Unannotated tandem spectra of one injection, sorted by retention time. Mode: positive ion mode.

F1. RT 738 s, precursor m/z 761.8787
strong (>30%): 117.0869 157.1182 175.1289 233.1699 445.2270 691.5416
medium (5-30%): 99.0770 115.0713 186.1213 215.1558 226.9462 259.1675 291.2191 313.2016 391.2246 420.8855 438.2877 505.3259 535.3495 540.3685 549.3610 563.3701 621.4152 651.4163 709.4734 739.4788 740.4721 761.8828

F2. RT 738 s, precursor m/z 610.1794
strong (>30%): 337.1016 355.0669 356.0690
medium (5-30%): 132.9836 190.0214 200.9462 200.9746 223.0701 226.9465 233.1643 239.0934 265.1139 285.0108 296.8598 299.0629 299.3015 338.1024 357.0695 358.0674 365.1301 373.0749 415.0339 447.7370 489.0563 518.6744 563.5480 577.1210 610.1860

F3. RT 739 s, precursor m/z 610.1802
strong (>30%): 239.0923 337.1005 355.0677
medium (5-30%): 90.9755 167.0544 169.0419 175.1297 200.9513 226.9496 233.0255 268.0043 277.1327 281.0518 295.1841 299.0618 338.1052 356.0712 357.0659 358.0609 371.1002 373.0856 377.9056 491.0671 522.3608 555.3640 583.8979 607.4653 608.4794

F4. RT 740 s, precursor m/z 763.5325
strong (>30%): 115.0705 117.0861 157.1187 175.1296 233.1745 763.5289
medium (5-30%): 99.0777 137.1024 177.1065 215.1446 223.1434 226.9474 234.1730 235.1563 349.2590 391.2287 419.2661 446.2852 447.2847 477.3081 507.3110 607.3954 623.3984 637.4142 665.4396 681.4382 723.4845 739.4885

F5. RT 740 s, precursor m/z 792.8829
strong (>30%): 115.0714 157.1192 175.1277 233.1744 291.2170
medium (5-30%): 117.0883 133.0843 159.1367 177.1080 206.1426 235.1513 251.1813 265.1669 292.2159 341.2265 363.1947 367.2589 447.2927 479.2767 483.2986 505.3347 563.3824 567.8857 711.4575 737.5055 738.5121 769.4984 792.8905

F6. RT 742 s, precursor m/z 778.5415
strong (>30%): 117.0882 157.1179 175.1304 215.1395 233.1728
medium (5-30%): 99.0752 115.0706 151.0801 159.1352 197.1112 244.1588 291.2151 377.2216 435.2516 447.2979 491.3174 493.2998 496.3196 501.3767 505.3349 507.3058 548.3433 550.3552 565.3488 609.3746 679.4573 737.5070 778.5513

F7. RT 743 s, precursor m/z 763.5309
strong (>30%): 115.0710 117.0871 157.1209 175.1302 233.1702 349.2596 447.2897 737.4947
medium (5-30%): 87.0398 99.0766 186.1246 197.1104 215.1629 245.1524 255.1583 273.1865 291.2143 331.2275 405.2457 433.2838 446.2822 449.2697 505.3287 563.3716 565.3558 579.3784 621.4049 723.4841

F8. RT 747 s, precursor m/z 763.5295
strong (>30%): 99.0748 101.0918 115.0708 117.0865 157.1166 175.1273 187.1116 233.1709 291.2162 389.2503 483.3587 737.5048
medium (5-30%): 159.1366 197.1107 217.1727 226.9491 273.1879 349.2567 380.2407 390.2546 429.2764 565.3524 680.4567 681.4494 739.4663 740.5093 753.4910 761.5453

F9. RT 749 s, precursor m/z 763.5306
strong (>30%): 115.0716 117.0875 157.1196 175.1306 233.1732
medium (5-30%): 99.0751 101.0927 133.0816 215.1436 216.9216 226.9465 234.1711 291.2123 311.2047 332.2170 349.2549 391.2299 410.2519 447.2940 449.2715 497.3126 505.3308 563.3715 565.3569 607.4062 623.3971 679.4517 761.5496

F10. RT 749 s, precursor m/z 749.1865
strong (>30%): 99.0764 115.0740 117.0874 157.1182 175.1306 233.1697 291.2134 525.3458 695.4528
medium (5-30%): 87.0391 159.1309 215.1603 235.1622 288.1899 331.2149 395.2550 405.2424 409.2598 417.2618 447.2879 453.2996 463.2897 505.3252 506.3300 521.3223 564.3752 696.4529 723.4734

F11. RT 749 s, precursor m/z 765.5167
strong (>30%): 117.0875 175.1270 197.1137 226.9467 233.1710 291.2114 447.2920 763.1840 765.5165
medium (5-30%): 87.0355 157.1180 216.9179 352.2147 370.2498 371.2332 389.2523 409.2725 439.2737 448.2964 468.3017 505.3434 584.3707 621.4153 679.4659 737.5004 739.4987 762.5523 763.5315

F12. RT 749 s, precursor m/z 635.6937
strong (>30%): 226.9490 362.9267
medium (5-30%): 99.0747 158.9633 175.1253 186.1184 197.1123 216.1539 233.1700 253.1563 305.2044 319.1287 363.9283 365.1366 430.9169 446.2840 447.2908 449.2726 453.2803 453.9733 519.3348 563.3793 570.8481 609.3783 613.4082 633.4225 633.5262 633.6794

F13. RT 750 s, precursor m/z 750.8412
strong (>30%): 87.0385 99.0747 115.0711 117.0841 157.1197 159.1329 165.0962 175.1311 176.1326 191.1219 194.1158 233.1695 244.1578 291.2136 389.2467 446.2862 448.2974 463.2827 475.3095 482.8239 505.3210 563.3714 651.4297 737.5054 748.5266 750.8386
medium (5-30%): 410.8564 453.2913

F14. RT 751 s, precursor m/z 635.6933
strong (>30%): 117.0866 226.9476
medium (5-30%): 158.9600 166.1246 175.1305 179.1108 224.1664 227.9464 294.9377 321.2059 337.0930 340.1950 362.9215 365.1364 392.9043 419.2606 429.2883 435.2549 440.2515 447.2953 458.3239 523.3185 526.8484 549.3542 554.3593 576.3961 609.3944 632.5380

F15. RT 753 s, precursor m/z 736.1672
strong (>30%): 157.1175 175.1295 226.9495 361.2200 389.2506 736.1655
medium (5-30%): 87.0411 99.0763 115.0715 117.0846 215.1430 223.8060 230.1494 233.1710 234.1736 295.1935 336.2037 362.9222 394.2441 395.2511 409.2596 419.2556 424.7717 453.2915 467.8064 505.3344 593.3849 710.4629

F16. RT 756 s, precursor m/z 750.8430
strong (>30%): 175.1295 233.1727 291.2150 505.3357 679.4550 748.8536 750.8448
medium (5-30%): 87.0387 117.0841 157.1214 176.1327 186.1232 191.1269 194.1152 197.1079 253.1575 309.2250 388.2458 438.2918 447.2835 482.3029 562.3686 579.3690 621.4283 665.4313 680.4650 695.4519 737.5041

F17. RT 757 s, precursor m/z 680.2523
strong (>30%): 337.1017 365.1338
medium (5-30%): 338.1052 366.1379 495.2633 551.3268 607.3884 663.4487
weak (<5%): 115.0718 117.0857 367.1381 439.1997 447.2955 496.2691 505.3338 552.3332 563.3755 608.3937 621.4195

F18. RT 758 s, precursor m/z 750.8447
strong (>30%): 117.0885 157.1193 175.1284 233.1703 347.2016 389.2552 447.2917 504.3251 505.3325 679.4598 750.8358
medium (5-30%): 206.1402 215.1611 273.1802 302.2037 380.2476 405.2465 417.2650 417.7631 433.2799 463.2818 475.3002 477.3022 563.3784 579.3696 678.4609 679.5550 737.5135

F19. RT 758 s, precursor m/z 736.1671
strong (>30%): 117.0883 157.1215 175.1307 186.1221 197.1153 226.9488 233.1706 244.1686 331.2023 362.9312 389.2466 390.2556 395.7520 419.2568 430.9084 433.2772 447.2921 453.7925 496.3322 511.3262 534.3352 540.8647 563.3750 621.4172 679.4477 709.4740 733.8595 736.1630

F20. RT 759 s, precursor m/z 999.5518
strong (>30%): 337.1028
medium (5-30%): 338.1077 685.4385 686.4434
weak (<5%): 339.1176 687.4426

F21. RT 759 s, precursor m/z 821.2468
strong (>30%): 117.0852 175.1297 233.1748
medium (5-30%): 115.0708 157.1173 159.1356 176.1358 186.1237 215.1560 234.1777 235.1644 244.1570 267.1743 291.2210 302.2054 398.2644 401.2928 438.2801 447.2941 467.3091 485.3280 496.3391 505.3780 563.3799 621.4125 679.4564 819.5707 821.2498

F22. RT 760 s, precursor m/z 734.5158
strong (>30%): 115.0714 117.0869 157.1195 175.1287 226.9480 233.1716 409.2595 419.2604 679.4597 709.4752
medium (5-30%): 99.0779 172.1041 176.1305 186.1204 201.1290 215.1382 230.1455 244.1642 291.2151 362.9257 366.2296 389.2503 447.2968 453.2964 496.3196 540.3556 593.3847 621.4145

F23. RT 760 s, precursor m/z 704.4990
strong (>30%): 365.1346
medium (5-30%): 133.0813 226.9482 233.1702 362.9265 366.1411 389.2437 663.4550
weak (<5%): 115.0695 117.0874 157.1210 158.1200 166.1228 175.1319 197.1088 283.1665 291.2164 306.1987 337.1093 365.0891 369.2686 430.9218 435.2607 503.3104 505.3296 679.4719 702.1624 702.4776

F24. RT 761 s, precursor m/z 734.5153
strong (>30%): 99.0757 115.0704 117.0865 157.1207 175.1302 186.1201 226.9487 233.1735 244.1651 273.1821 419.2579 430.9125 447.2943 563.3719 593.3864 651.4283
medium (5-30%): 172.1077 255.1536 291.2133 361.2149 389.2524 438.2859 453.2942 477.3048 496.3370 505.3386 511.3313 621.4212

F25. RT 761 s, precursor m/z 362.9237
strong (>30%): 105.0290 163.0711
medium (5-30%): 90.9712 104.0034 106.0336 158.9579 164.0764 226.9457 276.1234 347.1834 361.2103

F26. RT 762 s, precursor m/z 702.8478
strong (>30%): 157.1181 226.9482 233.1717 365.1345
medium (5-30%): 108.0804 115.0698 117.0869 137.1028 175.1312 195.1519 196.1327 216.9152 291.2120 292.2187 294.9346 362.9224 430.9167 447.2885 448.2849 517.8315 563.3738 564.3770 603.4106 607.4000 619.4149 621.4176 667.4409 679.4480

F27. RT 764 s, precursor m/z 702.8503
strong (>30%): 175.1299 226.9463 365.1346 430.9114
medium (5-30%): 108.0817 115.0730 117.0874 137.1033 157.1185 159.1346 186.1218 233.1728 269.9525 291.2118 305.8683 313.2029 329.1935 337.1039 349.2564 362.9266 389.2486 409.2700 447.2918 467.8253 487.8214 505.3305 563.3682 679.4545

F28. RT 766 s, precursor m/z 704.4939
strong (>30%): 365.1327
medium (5-30%): 117.0884 175.1298 215.1455 226.9480 233.1715 291.2182 331.2245 362.9224 366.1364 430.9056 447.2928 563.3760 679.4635
weak (<5%): 115.0730 157.1021 186.1213 193.1422 228.8125 244.1634 273.1823 389.2507 409.2651 429.2776 438.2865 505.3489 621.4228 680.4619

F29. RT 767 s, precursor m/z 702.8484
strong (>30%): 175.1309 226.9494 233.1730 365.1341 447.2932
medium (5-30%): 115.0727 117.0887 157.0994 157.1148 215.1458 267.1719 291.2141 294.9338 303.2073 313.1967 331.2259 349.2589 362.9206 389.2520 409.7595 425.3086 430.9125 438.7886 496.3335 505.3311 563.3752 621.4098 680.4635

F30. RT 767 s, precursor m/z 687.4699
strong (>30%): 175.1268 226.9493 233.1693 389.2524 438.2874 447.2950 496.3269 505.3340 621.4328 622.4210 679.4562 685.4406 687.4719
medium (5-30%): 207.1405 215.1608 244.1622 267.1700 273.1787 337.1044 344.9113 371.2373 409.2612 445.2739 487.3260 563.3765 680.4590 685.7162 685.9595

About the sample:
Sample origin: Mus musculus
Acquired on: maXis
Strain: C57BL/6NHsd
Material: feces
Dataset: Letrozole Treated Mice Fecal Metabolome
